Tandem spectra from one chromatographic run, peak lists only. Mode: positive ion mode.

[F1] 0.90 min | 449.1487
strong (>30%): 449.148 393.086 337.023
medium (5-30%): 260.992 431.350 397.080
weak (<5%): 413.340 321.050 147.116 431.894 389.341 391.165 133.064 151.016 403.356 175.014 163.014

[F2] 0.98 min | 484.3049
strong (>30%): 431.352 484.305 397.201 467.373 449.363 403.357 414.231 413.341 263.128
medium (5-30%): 88.113 389.341 414.322 421.368 395.332 385.347 247.134 317.248
weak (<5%): 369.183 135.080 279.233 291.232 331.264 371.330 327.201 119.086 313.119 217.123 333.278

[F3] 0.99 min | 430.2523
strong (>30%): 230.248 133.065 407.179
medium (5-30%): 251.129 430.258 407.136 212.234
weak (<5%): 88.112 385.184 413.196 133.102 367.186 119.087 279.118

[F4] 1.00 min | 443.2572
strong (>30%): 230.246 133.064 407.179 251.128 59.063
medium (5-30%): 430.251 443.256 407.137 119.086 120.086 430.328 430.159 385.201 389.334 212.238 264.133
weak (<5%): 413.196 135.083 147.115 151.080 185.131 351.088 135.120 129.060 59.092 133.104 199.107

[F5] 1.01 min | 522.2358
strong (>30%): 449.148 502.316 393.087
medium (5-30%): 515.311 522.243 457.257 505.221 337.022 407.180 515.369 230.247 488.300 486.301 161.131 260.993 443.257
weak (<5%): 439.241 251.129 430.263 263.132 261.110 509.201 469.385 425.231 433.367 265.106 453.147 515.179

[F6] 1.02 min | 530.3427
strong (>30%): 449.148 393.085
medium (5-30%): 502.313 522.239 505.223 515.310 337.021 530.344 509.206 407.182 457.253
weak (<5%): 260.993 515.358 453.137 466.172 265.107 430.257 522.410 488.327 495.406 385.162 230.248 522.276 443.257 515.391 488.295 88.113 147.116

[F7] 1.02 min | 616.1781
strong (>30%): 616.173 449.148
medium (5-30%): 393.085 502.316 557.159 530.348 515.315 522.238 505.216 509.206
weak (<5%): 337.023 457.259 522.270 515.380 488.298 453.140 599.429 133.085 230.247 488.347 530.414 407.179 397.082 321.049 498.146 522.432 474.144 530.210

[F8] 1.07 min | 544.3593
strong (>30%): 439.198 184.072 88.112 526.316
medium (5-30%): 439.158 185.076 439.244 261.112 186.076 439.292 439.371 457.292 403.372 119.084 356.211 421.327 439.318 124.999 375.316 403.312 231.249 337.214 156.138 484.116 133.066 263.120 185.091 337.269

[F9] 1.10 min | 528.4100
strong (>30%): 468.308
medium (5-30%): 184.072 528.411 450.298 511.391
weak (<5%): 493.388 285.242 371.229 133.086 475.376

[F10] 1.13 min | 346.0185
strong (>30%): 149.023 321.239 209.080
medium (5-30%): 346.018 191.069 205.082 279.093 302.032 279.155 313.160 167.032 219.083 321.282 195.015 299.154 186.998 157.100 237.061
weak (<5%): 195.059 236.989 219.058 196.110 160.988 325.161 296.254 279.184 243.060 72.085

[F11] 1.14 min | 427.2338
strong (>30%): 397.200 207.101 263.127
medium (5-30%): 135.080 133.065 313.121 372.309 321.240 346.017 59.062 157.100 199.110 217.121 149.096 171.116 145.101
weak (<5%): 427.234 386.211 119.086 173.095 209.083 313.241 369.189 279.157 156.094 133.100 201.128 161.094

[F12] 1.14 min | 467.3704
strong (>30%): 460.270 415.211 437.192 397.197
medium (5-30%): 135.080 419.183 263.126 207.102 281.139 159.116 119.086 133.066 313.121 372.313 437.153 427.228 147.063 187.110 386.206 460.338 431.337 193.121 157.103 303.115
weak (<5%): 346.018 449.362 397.274 395.330

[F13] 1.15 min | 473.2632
strong (>30%): 460.269 59.063 473.265 397.198 415.208 437.194
medium (5-30%): 372.311 263.128 281.136 249.112 386.208 449.363 425.374 207.101 415.237 135.080 159.116 379.204 419.185 346.028 460.387 187.111
weak (<5%): 427.222 295.118 373.300 321.237 337.177 275.153

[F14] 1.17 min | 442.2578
strong (>30%): 274.274
medium (5-30%): 397.199 435.159 263.126 442.257 119.084 256.262
weak (<5%): 135.079 133.064 207.100 129.053 230.248

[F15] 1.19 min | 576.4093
strong (>30%): 568.338
medium (5-30%): 184.073 520.338 576.406 550.329
weak (<5%): 559.384 502.328 133.086

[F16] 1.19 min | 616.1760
strong (>30%): 568.337 616.174
medium (5-30%): 520.337 576.408 184.072 550.324 557.162 559.382
weak (<5%): 576.313 498.150 277.215 455.253 502.325 568.241

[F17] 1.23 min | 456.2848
strong (>30%): 398.327 456.282 398.205 419.183 59.063 399.328 156.139 440.354 318.300
medium (5-30%): 423.329 399.242 399.200 264.129 440.326 263.126 299.156 207.101 324.228 440.159 208.103 318.328 264.141 261.100 60.067 381.216 149.028 419.337
weak (<5%): 135.080

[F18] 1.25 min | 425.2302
strong (>30%): 133.064
medium (5-30%): 128.061 59.060

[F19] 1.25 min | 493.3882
strong (>30%): 482.322 184.073
medium (5-30%): 482.200 464.312 465.355 133.066 482.278 447.345
weak (<5%): 159.119 425.337 425.364 283.184 125.001 291.163 166.136 163.014 233.126 147.114 137.133 299.253 249.177 119.084 193.105 185.058 184.094 181.118 151.080 149.132

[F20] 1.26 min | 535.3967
strong (>30%): 526.292 516.306 482.322 535.396 385.273 457.230
medium (5-30%): 339.250 508.278 184.073 425.346 464.312 415.216 482.205 311.258 493.335
weak (<5%): 465.372 447.353 493.256 518.396 337.278 467.262 146.981 493.314 526.433 299.257 411.328 526.382 311.242

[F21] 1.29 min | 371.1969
strong (>30%): 371.198 159.021
medium (5-30%): 215.078 57.070 301.140 133.064 59.062 277.001 249.126 55.066

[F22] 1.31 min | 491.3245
strong (>30%): 424.341
medium (5-30%): 249.111 337.272 491.320 133.064 488.299 465.224 478.290 371.197 471.272 405.167 309.167 478.323 231.101 184.074 291.159 488.346
weak (<5%): 135.080 233.117 415.212 465.374 425.231 460.278 478.359 141.088 281.147 383.202 306.275

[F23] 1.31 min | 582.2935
strong (>30%): 558.293 494.322 582.294
medium (5-30%): 499.219 424.339 523.218 476.312
weak (<5%): 184.073 478.290 491.328 337.273 465.221 104.107 495.273 311.253 371.193 415.212 488.292 580.439 556.523 523.428 488.309 565.431 547.417

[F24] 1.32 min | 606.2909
strong (>30%): 558.294 494.323 582.291
medium (5-30%): 499.217 606.298 523.221 476.316
weak (<5%): 424.334 184.074 491.317 424.355 488.298 582.468 556.549 478.293 582.421 547.235 478.321 558.380

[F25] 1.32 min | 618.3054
strong (>30%): 558.292 494.320 618.300 582.290
medium (5-30%): 606.299 499.220 523.216 547.224 424.338
weak (<5%): 476.310 502.264 104.107 491.326 478.291 337.199 439.189 465.221 558.449

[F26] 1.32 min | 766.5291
strong (>30%): 558.289 618.304 766.528 582.291 494.323
medium (5-30%): 606.294 499.218 523.220 502.262 618.185 424.343
weak (<5%): 476.308 337.202 749.494 473.194 491.317 606.331 547.218 177.112 439.187 291.234 133.086 488.305 443.183 379.252 606.456 478.334 583.298

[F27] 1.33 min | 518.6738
strong (>30%): 502.293 448.339 361.273
medium (5-30%): 431.173 484.279 484.297
weak (<5%): 269.224 203.178 184.071 330.279 287.233 159.116 129.056 335.175 441.234 133.099 502.371 223.047 157.100 473.194 197.115 169.104 375.141 131.087 119.088 143.086 171.116

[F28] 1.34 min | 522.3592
strong (>30%): 184.073 520.337
medium (5-30%): 502.326 185.075 504.335 125.000
weak (<5%): 186.077 104.107 337.272 258.110 443.256

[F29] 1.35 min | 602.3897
strong (>30%): 568.337 544.338
medium (5-30%): 184.072 522.342 550.324
weak (<5%): 602.391 520.332 509.249 526.323

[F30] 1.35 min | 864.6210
strong (>30%): 544.336 568.337 864.621
medium (5-30%): 602.329 184.072 602.388 522.344 550.324 526.329
weak (<5%): 679.407 542.318 520.337 133.085 566.315 177.109 502.316

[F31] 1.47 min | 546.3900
strong (>30%): 184.073 496.338
medium (5-30%): 529.371 528.340
weak (<5%): 124.999 478.328 185.075 403.230 291.231 186.077 104.107 133.086 247.205 544.605

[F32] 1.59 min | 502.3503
strong (>30%): 498.344
medium (5-30%): 502.347 184.072 443.274 185.076 480.332 186.077
weak (<5%): 485.345 313.276 359.206

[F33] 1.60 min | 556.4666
strong (>30%): 371.228 498.345
medium (5-30%): 521.418 502.345 133.086 539.419 177.112 443.273 503.409 89.061
weak (<5%): 327.200 480.332 283.174 221.138 184.073 497.341 391.355 485.346 485.397 467.387 265.163

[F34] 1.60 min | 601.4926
strong (>30%): 556.441 371.226
medium (5-30%): 416.257 415.252 133.086 521.417 498.345 539.417 177.111
weak (<5%): 503.410 584.446 519.324 327.201 502.345 134.090 221.136 283.174 89.060 391.355 497.343

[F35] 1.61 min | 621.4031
strong (>30%): 601.468 621.394 556.438
medium (5-30%): 416.255 415.253 371.227
weak (<5%): 521.418 584.440 519.325 498.344 539.415 601.318 177.112 133.085 460.258 503.410 327.199 438.205 502.337

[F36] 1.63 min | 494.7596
strong (>30%): 468.389 283.174 400.341
medium (5-30%): 451.359 133.086 177.112 341.266
weak (<5%): 239.149 468.338 195.126 400.371 221.137 451.392 239.235 399.073 282.275 469.119 468.426 184.070

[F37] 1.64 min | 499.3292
strong (>30%): 184.073
medium (5-30%): 496.337 478.326 125.000 313.272
weak (<5%): 186.076 419.257 185.077 104.107 258.110 481.334

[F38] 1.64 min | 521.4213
strong (>30%): 512.414 327.201 499.345
medium (5-30%): 184.072 496.336 495.388 133.085 177.111 478.328
weak (<5%): 283.177 313.272 185.076 481.333 239.146 503.330 462.259

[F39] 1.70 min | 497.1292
strong (>30%): 184.073 479.332 185.076
medium (5-30%): 104.108 125.000 314.277 105.111
weak (<5%): 86.098 478.328 420.258 313.273 258.110 60.083

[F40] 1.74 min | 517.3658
strong (>30%): 517.369 454.291
medium (5-30%): 313.273 436.281
weak (<5%): 282.280 459.246 393.240 216.063

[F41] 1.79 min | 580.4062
strong (>30%): 522.353 534.293
medium (5-30%): 184.073 580.406 475.220 429.317
weak (<5%): 504.342

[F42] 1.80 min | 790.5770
strong (>30%): 790.586
medium (5-30%): 522.353 591.357 534.294
weak (<5%): 580.405 133.086 184.072 177.112 504.342 580.349 773.562 475.219 429.319 221.138 547.332

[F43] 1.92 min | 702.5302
strong (>30%): 702.534 614.482
medium (5-30%): 503.305 415.253 133.086
weak (<5%): 177.112 685.509 597.456 221.137 459.278 642.303 89.061 371.227 327.199 700.288 283.175 309.190

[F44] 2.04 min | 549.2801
strong (>30%): 532.335 473.263
medium (5-30%): 119.085 532.276 327.288
weak (<5%): 532.390 184.073 120.089 490.238 133.065 398.204 146.981 263.127 526.428 531.360 185.077 264.131 412.181 59.063 429.235

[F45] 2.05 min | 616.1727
strong (>30%): 532.334 532.278 549.371 473.262 549.310 616.176
medium (5-30%): 184.073 490.240
weak (<5%): 532.393 531.362 398.202 264.129 263.126 412.185 416.259 557.162 417.259 433.154 397.198 120.089 548.374 133.086 119.086 531.269 327.288 377.094 133.063 526.432

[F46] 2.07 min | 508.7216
strong (>30%): 353.186 352.322 410.368 335.293
medium (5-30%): 336.299 353.325 453.126 223.075 319.306 225.044 336.323 317.280 410.316 354.819 104.106 125.000 318.288 297.079
weak (<5%): 223.167 184.076 88.114 299.072 225.166 223.066 195.173 173.131 167.053 149.027

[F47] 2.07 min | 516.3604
strong (>30%): 184.074 510.354
medium (5-30%): 492.344 327.289 125.000 516.361
weak (<5%): 433.270 258.109 457.290

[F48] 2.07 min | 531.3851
strong (>30%): 510.355 531.386 184.073
medium (5-30%): 119.086 492.344 516.363 327.288 133.064 457.287
weak (<5%): 411.179 397.199 307.117 433.274 473.265 511.121 413.274

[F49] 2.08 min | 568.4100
strong (>30%): 531.273 510.352 548.304 548.367
medium (5-30%): 184.072 263.128 119.086 397.199 531.382 411.180 133.064
weak (<5%): 489.236 492.340 568.407 307.117 530.358 243.100 235.146 516.367 135.080

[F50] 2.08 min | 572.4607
strong (>30%): 531.272 510.354 548.305 548.367
medium (5-30%): 184.072 572.461 531.384 263.127 568.411 492.344 397.202
weak (<5%): 411.178 307.113 133.085 489.236 531.164 261.111 373.230 433.151 530.358 243.103 555.437 548.424 207.119

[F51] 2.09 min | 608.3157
strong (>30%): 531.273 510.354 608.322 548.299
medium (5-30%): 548.371 572.462 184.073 577.479 568.410 530.353 397.205 555.436 489.233 572.357 263.128 411.181 531.375 595.370
weak (<5%): 104.108 373.233 463.208 595.480 307.121 560.479 279.233 531.393 559.475 531.167

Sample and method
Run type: pooled QC
Title: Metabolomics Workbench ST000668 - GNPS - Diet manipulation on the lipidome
